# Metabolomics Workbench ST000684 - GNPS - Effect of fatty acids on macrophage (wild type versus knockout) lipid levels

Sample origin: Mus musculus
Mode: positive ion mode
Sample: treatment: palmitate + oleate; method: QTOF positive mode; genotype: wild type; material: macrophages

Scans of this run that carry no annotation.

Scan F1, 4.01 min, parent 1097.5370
strong (>30%): 885.368
medium (5-30%): 886.374 902.393
weak (<5%): 767.290 902.898 903.399

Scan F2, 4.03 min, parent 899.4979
strong (>30%): 891.374
medium (5-30%): 885.387 891.430 892.350 892.374 892.419

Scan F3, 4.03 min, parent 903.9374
strong (>30%): 886.370 887.372
medium (5-30%): 768.292 769.296 809.327 885.370 888.375
weak (<5%): 808.324

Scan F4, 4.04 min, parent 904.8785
strong (>30%): 887.375 888.377
medium (5-30%): 885.369 886.372 904.872
weak (<5%): 769.293 770.300 809.326 810.328 889.373

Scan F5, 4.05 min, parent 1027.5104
strong (>30%): 143.154 967.362 1027.509
medium (5-30%): 143.116 885.372 907.348 908.350 983.353 986.339
weak (<5%): 968.381 983.406 986.299

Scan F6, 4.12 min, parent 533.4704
strong (>30%): 498.386 533.469
medium (5-30%): 59.063 143.157 314.277
weak (<5%): 143.118 259.153 260.155 313.274 460.386 473.273 516.382 516.407

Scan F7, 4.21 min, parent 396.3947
strong (>30%): 59.063 396.394
medium (5-30%): 336.247 379.268 379.368
weak (<5%): 107.085 118.121 338.336 338.355 364.330 379.323

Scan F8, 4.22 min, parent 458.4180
strong (>30%): 88.113 398.298 423.375 458.420
medium (5-30%): 173.046 233.151 285.177 291.233 391.354 405.361 423.341 440.368 441.328 441.370

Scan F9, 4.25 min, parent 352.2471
strong (>30%): 74.098
medium (5-30%): 270.282 335.296
weak (<5%): 84.081 269.167 270.261

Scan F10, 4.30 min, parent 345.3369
strong (>30%): 285.166 328.082
medium (5-30%): 153.067 155.031 181.016 229.101 233.042 262.984 286.166 328.004 328.190 328.222 328.290
weak (<5%): 295.220

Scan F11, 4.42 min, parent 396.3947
strong (>30%): 59.063 396.394
medium (5-30%): 378.359 379.358
weak (<5%): 118.124 295.195 338.336 354.204 354.294 368.345 379.283

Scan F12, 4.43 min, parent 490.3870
strong (>30%): 490.388
medium (5-30%): 100.111 423.393 455.314
weak (<5%): 88.113 100.089 212.116 223.132 377.338 407.220 417.221 449.277 455.258 455.381

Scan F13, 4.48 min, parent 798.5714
strong (>30%): 391.284 780.557 798.562
medium (5-30%): 149.024 184.074
weak (<5%): 167.034 279.159 408.310 615.508 657.508 739.486

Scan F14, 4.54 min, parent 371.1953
strong (>30%): 59.062 111.044 129.056 259.192 371.192
medium (5-30%): 83.052 101.022 101.060 147.064 199.173 241.170 241.180 268.969 354.353

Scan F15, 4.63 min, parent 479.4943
strong (>30%): 88.113 479.490
medium (5-30%): 89.117
weak (<5%): 84.083 123.116 340.357 406.405 413.262 462.458

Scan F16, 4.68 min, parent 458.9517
strong (>30%): 69.047 301.144 424.364 442.388
medium (5-30%): 107.087 153.127 165.091 201.166 271.243 292.238 406.362 417.364 424.395 441.343

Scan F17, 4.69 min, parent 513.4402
strong (>30%): 71.062 328.203 478.437
medium (5-30%): 59.063 69.046 70.043 88.114 133.081 134.091 222.145 327.200 449.411 451.262 496.394

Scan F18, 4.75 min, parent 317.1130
strong (>30%): 256.967
medium (5-30%): 128.953 196.924 210.997 214.951 257.134 300.194

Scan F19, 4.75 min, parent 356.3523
strong (>30%): 338.340 356.353
medium (5-30%): 283.261 339.345

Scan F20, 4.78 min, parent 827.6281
strong (>30%): 827.628
medium (5-30%): 644.561 768.550
weak (<5%): 184.073 256.262 312.285 391.292 392.283 419.317 420.317 809.572 824.990

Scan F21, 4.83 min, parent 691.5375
strong (>30%): 413.267
medium (5-30%): 301.141 691.534

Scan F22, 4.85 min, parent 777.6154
strong (>30%): 777.610
medium (5-30%): 594.544 718.536
weak (<5%): 184.072 256.263 759.572

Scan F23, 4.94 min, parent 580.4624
strong (>30%): 301.142 302.145
medium (5-30%): 59.063 545.473
weak (<5%): 562.497 563.489 563.508

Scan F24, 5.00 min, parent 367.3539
strong (>30%): 88.113 89.117
medium (5-30%): 284.296 285.299 322.310
weak (<5%): 280.099 301.141

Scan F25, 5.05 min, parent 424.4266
strong (>30%): 59.062 239.153 424.423
medium (5-30%): 88.113 89.062 133.085 392.353 407.309 407.327 407.352 407.375
weak (<5%): 83.082 177.120 364.344

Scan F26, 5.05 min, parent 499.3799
strong (>30%): 450.405 481.371 499.376
medium (5-30%): 59.059 59.067 117.037 397.286 407.323 413.261 439.313 439.334 464.390 482.437 482.460

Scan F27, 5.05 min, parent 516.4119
strong (>30%): 481.372
medium (5-30%): 117.036 339.292 407.328 467.402 499.386
weak (<5%): 199.114 265.254

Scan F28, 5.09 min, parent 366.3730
strong (>30%): 88.113 366.373
medium (5-30%): 284.295

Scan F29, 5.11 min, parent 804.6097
strong (>30%): 804.611
medium (5-30%): 184.073 339.288 413.266 414.269
weak (<5%): 340.292 385.276 386.279 619.530 621.565 663.479 745.544 746.548 786.520

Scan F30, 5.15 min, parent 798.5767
strong (>30%): 391.285 519.488 520.492 798.565
medium (5-30%): 149.022 184.073 780.559
weak (<5%): 167.032 279.159 313.273 739.499

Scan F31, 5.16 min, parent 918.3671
strong (>30%): 901.351
medium (5-30%): 339.294 519.490 520.521 571.199 571.213 623.413 859.494 860.504 887.502 901.313 901.419 901.451 918.362

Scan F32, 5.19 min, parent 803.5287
strong (>30%): 339.290 413.266 803.528
medium (5-30%): 184.073 385.275
weak (<5%): 293.227 475.287 519.491 702.541 785.489 785.517 785.581

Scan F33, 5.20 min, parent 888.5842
strong (>30%): 385.273 387.290 389.305 871.545 888.574
medium (5-30%): 519.501 853.542
weak (<5%): 611.496 611.516 724.572 835.511 870.627 871.590

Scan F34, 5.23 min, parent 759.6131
strong (>30%): 701.561
medium (5-30%): 184.073 759.611

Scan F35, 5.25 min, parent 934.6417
strong (>30%): 934.644
medium (5-30%): 471.239 527.300 581.240 637.298 693.365 731.414 749.427 805.487
weak (<5%): 415.177 619.288 639.428 675.353 861.550

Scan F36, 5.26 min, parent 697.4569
strong (>30%): 363.174 419.232 475.292 697.462
medium (5-30%): 307.102 679.465
weak (<5%): 419.349 458.394 525.476 582.529 623.389 624.380 638.457 679.430

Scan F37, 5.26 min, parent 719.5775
strong (>30%): 719.568
medium (5-30%): 184.074 497.274 604.535
weak (<5%): 185.079 339.284 380.370 441.281 532.487 533.525 577.518 684.521 701.543

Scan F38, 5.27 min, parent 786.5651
strong (>30%): 786.572
medium (5-30%): 184.074 367.335 385.348 402.374 645.543 728.519
weak (<5%): 179.180 313.274 601.511 601.537 627.533 701.546 768.548

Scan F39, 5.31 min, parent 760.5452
strong (>30%): 575.504 702.562 760.536
medium (5-30%): 184.074 701.482 701.564
weak (<5%): 577.494 619.528

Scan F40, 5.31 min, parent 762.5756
strong (>30%): 704.524 762.573
medium (5-30%): 184.074 603.535 621.547

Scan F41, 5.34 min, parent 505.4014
strong (>30%): 505.402
medium (5-30%): 59.063 424.390
weak (<5%): 71.087 123.115 175.128 349.351 366.365 432.381 470.365 487.441 487.494

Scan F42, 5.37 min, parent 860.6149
strong (>30%): 518.495 600.508 802.596 842.600 860.619
medium (5-30%): 184.073 262.250 313.276 314.276 470.329 500.479 599.504
weak (<5%): 414.273 680.551

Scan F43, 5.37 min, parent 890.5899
strong (>30%): 387.289 389.307 890.599
medium (5-30%): 832.591 855.534 873.569 873.612
weak (<5%): 184.081 361.276 701.529 830.464 832.562 832.645 872.659

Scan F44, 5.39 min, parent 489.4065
strong (>30%): 489.402
medium (5-30%): 59.063 431.349
weak (<5%): 83.086 99.096 123.079 204.973 317.108 392.341 431.334

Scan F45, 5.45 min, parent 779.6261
strong (>30%): 779.620
medium (5-30%): 184.074 596.559 720.554 721.587
weak (<5%): 256.265 325.273 326.277 339.291 340.295 692.528 726.502 744.522 762.541

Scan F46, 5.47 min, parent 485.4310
strong (>30%): 485.428
medium (5-30%): 59.063 450.434 468.364
weak (<5%): 71.054 299.243 313.288 436.393 449.413 467.353 483.891

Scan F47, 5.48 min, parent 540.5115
strong (>30%): 59.063 253.106 523.408
medium (5-30%): 88.111 165.091 191.102 191.114 235.097 271.118 313.276 327.199 491.452 522.511 523.486

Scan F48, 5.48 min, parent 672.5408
strong (>30%): 492.482 654.531 672.531
medium (5-30%): 236.239 264.270 381.236 399.226 462.455 467.375 474.467 483.360 510.483 637.446 637.487

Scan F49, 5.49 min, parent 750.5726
strong (>30%): 692.524
medium (5-30%): 184.073
weak (<5%): 313.276 340.289

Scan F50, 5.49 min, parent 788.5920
strong (>30%): 599.505 730.539
medium (5-30%): 184.074 771.520
weak (<5%): 313.274 603.531

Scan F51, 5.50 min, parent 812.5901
strong (>30%): 627.528 754.540
medium (5-30%): 184.072 625.516 626.516

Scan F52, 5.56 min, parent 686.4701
strong (>30%): 391.284 545.455
medium (5-30%): 149.023 279.160 627.435
weak (<5%): 167.034 205.085

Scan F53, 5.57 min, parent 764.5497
strong (>30%): 575.503 764.558
medium (5-30%): 184.073 747.509
weak (<5%): 579.520 623.501 706.528 746.505 746.534

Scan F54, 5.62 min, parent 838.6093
strong (>30%): 780.552
medium (5-30%): 184.072 653.543 838.603

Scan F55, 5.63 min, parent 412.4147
strong (>30%): 412.414
medium (5-30%): 212.236 227.199 230.248
weak (<5%): 395.395

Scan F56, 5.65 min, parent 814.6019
strong (>30%): 625.521 756.554 814.598
medium (5-30%): 184.074
weak (<5%): 339.293 457.211 458.199 629.544 797.541

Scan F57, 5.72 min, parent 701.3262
strong (>30%): 184.072 263.255 683.547 683.569
medium (5-30%): 262.253 264.260 520.512 560.471
weak (<5%): 125.008 232.213 491.518 521.511

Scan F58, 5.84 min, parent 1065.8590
strong (>30%): 703.575 725.557
medium (5-30%): 184.073 666.483 704.580 726.560 1065.844
weak (<5%): 542.493

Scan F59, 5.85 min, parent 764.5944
strong (>30%): 579.527
medium (5-30%): 577.521 578.525 623.504 706.540
weak (<5%): 184.073

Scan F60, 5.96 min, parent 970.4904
strong (>30%): 869.370 970.479
medium (5-30%): 732.536
weak (<5%): 101.106 733.563 870.355
